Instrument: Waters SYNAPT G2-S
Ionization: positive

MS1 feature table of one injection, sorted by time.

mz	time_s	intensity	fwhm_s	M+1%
528.516	6	4.6e2	6	-
613.184	18	6.5e2	24	-
500.481	18	4.2e2	11	-
226.179	20	3.9e2	15	-
779.150	22	1.5e3	22	-
761.206	27	4.6e2	9	-
285.335	28	6.7e2	17	-
799.250	29	1.3e3	10	-
551.631	31	8.1e2	10	-
488.511	31	4.5e2	7	-
781.150	32	1.1e3	14	-
664.455	34	1.8e3	4	-
423.198	34	1.0e3	5	-
226.179	34	4.5e2	12	-
612.181	35	2.0e3	38	-
253.049	35	1.6e3	6	-
762.211	35	1.1e3	13	30
356.073	35	5.8e2	13	-
401.216	35	4.8e2	12	-
158.096	37	1.8e3	6	-
127.039	37	1.5e3	4	-
365.031	37	1.3e3	4	-
143.073	37	1.2e3	4	-
200.107	37	1.1e3	6	-
688.198	37	7.9e2	13	36
245.112	37	5.4e2	7	-
164.107	38	1.8e3	6	-
270.052	38	1.6e3	8	-
212.107	38	1.4e3	4	-
192.080	38	1.3e3	10	-
137.023	38	1.2e3	5	-
146.096	38	1.0e3	7	-
161.082	38	5.4e2	7	-
109.101	39	1.6e3	7	-
125.096	39	1.6e3	7	-
204.101	39	1.5e3	5	-
137.132	39	1.4e3	6	-
272.092	39	1.1e3	6	-
206.154	39	1.1e3	5	-
197.059	39	9.9e2	7	-
129.069	39	6.7e2	7	-
171.080	39	6.4e2	6	-
169.065	39	5.1e2	9	-
134.104	39	4.1e2	6	-
158.060	40	2.0e3	3	-
333.170	40	1.6e3	3	-
136.076	40	1.4e3	12	-
163.039	40	1.2e3	7	-
263.126	40	9.7e2	4	-
179.070	40	6.9e2	6	-
315.050	40	4.9e2	7	-
193.133	41	1.9e3	4	-
265.142	41	1.9e3	5	-
163.123	41	1.9e3	3	-
179.118	41	1.7e3	4	-
253.142	41	1.6e3	4	-
124.076	41	1.5e3	31	-
159.092	41	1.5e3	6	-
267.157	41	1.4e3	5	-
283.151	41	8.6e2	5	-
258.114	41	7.9e2	6	-
205.086	41	7.3e2	7	-
159.068	41	5.2e2	6	-
305.175	41	4.9e2	4	-
209.117	41	4.2e2	5	-
153.139	42	2.2e3	5	-
214.143	42	2.2e3	5	-
117.057	42	8.3e2	6	-
233.140	43	1.3e3	7	-
133.075	43	5.6e2	5	-
175.086	44	1.7e3	12	-
151.086	45	2.2e3	8	-
164.107	45	1.7e3	10	-
163.087	45	1.5e3	9	-
201.102	45	1.1e3	6	-
100.076	46	2.2e3	4	-
195.149	46	2.1e3	3	-
206.081	46	1.7e3	8	-
181.133	46	1.7e3	10	-
126.091	46	1.7e3	8	-
261.122	46	1.5e3	7	-
263.139	46	1.2e3	10	-
221.129	46	1.1e3	10	-
218.082	46	1.0e3	7	-
249.123	46	9.7e2	9	-
311.183	46	6.8e2	5	-
152.107	46	6.6e2	8	-
276.125	47	2.3e3	6	-
235.169	47	2.2e3	7	-
149.132	47	2.2e3	7	-
187.148	47	2.2e3	6	-
161.132	47	2.2e3	4	-
150.092	47	2.2e3	5	-
279.170	47	2.1e3	6	-
215.143	47	2.1e3	9	-
130.065	47	2.1e3	4	-
128.062	47	2.1e3	4	-
217.123	47	2.1e3	6	-
233.153	47	2.1e3	6	-
219.174	47	2.0e3	4	-
